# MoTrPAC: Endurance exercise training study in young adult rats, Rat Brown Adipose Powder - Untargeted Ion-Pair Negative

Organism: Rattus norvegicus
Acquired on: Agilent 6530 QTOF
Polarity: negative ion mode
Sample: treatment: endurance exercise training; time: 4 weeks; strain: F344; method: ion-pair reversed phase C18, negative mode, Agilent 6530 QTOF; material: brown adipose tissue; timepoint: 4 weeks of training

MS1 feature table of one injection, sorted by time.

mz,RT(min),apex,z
934.188,10.79,3.6e3,1
1057.153,10.79,2.4e3,1
1061.063,10.79,2.2e3,1
638.030,10.81,1.0e4,1
418.111,10.81,5.8e3,-
782.134,10.83,5.7e3,-
660.013,10.83,2.6e3,-
146.966,10.84,6.3e3,-
417.118,10.84,3.6e3,-
432.126,10.84,2.6e3,-
719.907,10.86,3.8e3,-
804.884,10.86,2.4e3,-
634.929,10.88,5.6e3,1
621.906,10.88,5.0e3,-
776.110,10.88,3.7e3,1
755.075,10.88,3.4e3,1
766.066,10.89,9.7e3,-
624.905,10.89,4.2e3,-
713.893,10.89,2.2e3,-
713.169,10.91,1.1e4,1
628.914,10.91,5.4e3,1
1100.910,10.91,2.9e3,1
1023.180,10.91,2.6e3,1
989.957,10.91,2.5e3,1
1094.895,10.91,2.5e3,1
1090.885,10.91,2.4e3,1
938.023,10.93,3.1e3,1
1058.949,10.93,2.2e3,-
528.973,10.94,9.9e3,-
1072.913,10.94,7.2e3,1
623.924,10.94,2.8e3,-
217.003,10.94,2.2e3,-
1068.903,10.96,8.6e3,1
561.908,10.96,6.7e3,1
521.007,10.96,5.2e3,-
1042.949,10.96,4.3e3,1
907.093,10.96,3.8e3,1
771.948,10.98,7.0e3,1
1159.041,10.98,5.6e3,1
1028.001,10.98,3.4e3,-
625.938,10.98,3.2e3,-
532.445,10.99,3.3e3,-
264.953,10.99,2.4e3,-
933.018,10.99,2.3e3,-
529.975,11.01,2.9e3,-
835.041,11.03,8.9e3,1
739.203,11.03,4.7e3,1
1063.905,11.03,2.8e3,-
1035.467,11.03,2.3e3,-
605.912,11.03,2.2e3,-
590.933,11.04,6.7e3,1
549.952,11.04,3.6e3,-
618.923,11.04,3.3e3,-
576.910,11.04,3.0e3,1
1045.957,11.04,2.3e3,-
621.899,11.06,1.2e4,1
1078.930,11.06,8.2e3,1
1087.876,11.06,6.7e3,1
780.141,11.06,2.5e3,-
1109.860,11.06,2.3e3,1
462.191,11.08,5.1e3,1
1100.911,11.08,4.9e3,1
824.179,11.08,2.3e3,1
634.929,11.09,7.7e3,1
1122.893,11.09,3.1e3,1
697.925,11.09,2.5e3,-
719.907,11.11,5.6e3,1
643.879,11.11,3.4e3,1
804.885,11.13,3.9e3,1
917.084,11.13,3.3e3,1
889.862,11.13,3.0e3,-
146.966,11.16,1.1e4,-
749.924,11.18,6.6e3,1
187.007,11.19,4.0e3,-
194.989,11.21,5.2e3,-
99.926,11.21,2.5e3,-
401.899,11.21,2.4e3,-
132.924,11.23,1.2e4,-
115.921,11.23,7.5e3,-
100.934,11.23,5.9e3,-
823.124,11.23,4.9e3,-
116.928,11.23,4.1e3,-
590.960,11.23,3.8e3,-
241.011,11.23,3.6e3,-
486.876,11.23,3.3e3,-
822.126,11.23,3.1e3,-
792.173,11.23,3.0e3,1
656.831,11.23,2.5e3,-
125.984,11.23,2.5e3,-
459.194,11.23,2.3e3,1
1146.069,11.24,6.8e3,1
951.135,11.24,6.5e3,1
945.132,11.24,4.5e3,1
395.149,11.24,3.9e3,1
126.988,11.24,3.9e3,-
161.914,11.24,3.6e3,-
1064.204,11.24,3.6e3,-
112.986,11.24,2.2e3,-
63.993,11.26,5.8e3,-
62.988,11.26,3.2e3,-
561.541,11.28,6.1e3,2
226.995,11.28,4.8e3,-
1108.623,11.28,3.3e3,1
142.993,11.28,2.2e3,-
1097.632,11.29,1.2e4,2
1111.125,11.29,2.2e3,-
1171.781,11.31,2.7e3,2
1121.153,11.31,2.7e3,-
838.129,11.31,2.2e3,1
546.075,11.33,1.1e4,2
563.046,11.33,2.4e3,-
1090.151,11.33,2.2e3,2
59.014,11.34,9.5e3,-
1109.124,11.34,6.7e3,1
1127.097,11.34,6.0e3,1
1131.105,11.34,2.9e3,1
1115.641,11.36,3.6e3,1
1126.632,11.36,2.2e3,-
1104.147,11.37,9.5e3,2
940.622,11.37,4.7e3,2
1036.130,11.37,4.6e3,1
951.609,11.37,2.7e3,2
810.069,11.39,1.0e4,1
527.970,11.39,9.5e3,-
1159.098,11.39,8.5e3,1
852.140,11.39,4.2e3,1
895.045,11.41,1.2e4,1
873.064,11.41,1.1e4,1
798.094,11.41,3.1e3,1
1065.001,11.41,3.0e3,1
1125.121,11.42,1.0e4,-
1147.106,11.42,4.3e3,-
1156.058,11.42,4.2e3,1
551.071,11.42,3.8e3,2
1127.121,11.42,3.0e3,-
634.929,11.42,2.8e3,-
687.617,11.44,2.9e3,2
1169.088,11.44,2.9e3,1
612.947,11.46,5.6e3,1
339.301,11.46,3.0e3,1
868.051,11.46,2.5e3,1
719.907,11.46,2.5e3,-
399.322,11.47,5.8e3,1
846.064,11.47,5.0e3,1
560.274,11.47,2.7e3,1
549.170,11.47,2.5e3,-
415.213,11.47,2.4e3,-
685.133,11.47,2.2e3,2
937.061,11.49,7.5e3,1
915.078,11.49,7.1e3,1
402.297,11.49,5.1e3,1
1022.036,11.49,5.0e3,1
1107.014,11.49,3.5e3,1
866.123,11.49,2.3e3,-
1191.995,11.49,2.3e3,-
852.093,11.51,8.4e3,1
432.181,11.51,4.6e3,-
814.077,11.51,3.1e3,1
780.124,11.51,2.7e3,1
366.266,11.52,1.1e4,1
1055.347,11.52,3.9e3,1
471.158,11.52,2.6e3,1
927.122,11.56,3.1e3,1
818.013,11.57,8.4e3,2
637.288,11.57,2.7e3,1
866.157,11.59,7.1e3,1
888.141,11.59,2.5e3,1
849.509,11.59,2.3e3,2
560.593,11.66,1.1e4,2
1166.152,11.66,9.7e3,1
1188.133,11.66,5.3e3,1
343.260,11.66,2.3e3,-
560.590,11.67,1.1e4,2
168.990,11.67,7.0e3,-
477.184,11.69,7.0e3,1
380.032,11.72,2.2e3,-
784.150,11.74,8.7e3,1
1104.177,11.76,2.4e3,1
756.184,11.77,4.8e3,1
357.313,11.77,3.1e3,1
201.023,11.79,1.0e4,-
485.334,11.79,2.4e3,1
259.002,11.82,2.8e3,-
736.110,11.82,2.6e3,2
339.302,11.84,1.0e4,1
822.135,11.84,4.7e3,1
244.986,11.91,5.4e3,-
180.990,11.91,3.1e3,-
343.260,11.96,4.0e3,1
276.992,11.96,2.2e3,-
1081.721,12.01,3.8e3,-
826.787,12.02,5.7e3,-
911.765,12.02,4.8e3,-
357.312,12.02,3.0e3,-
880.176,12.02,2.2e3,1
741.809,12.04,7.4e3,-
621.896,12.04,2.6e3,-
571.854,12.06,7.2e3,-
1166.699,12.06,3.3e3,-
996.744,12.07,4.1e3,-
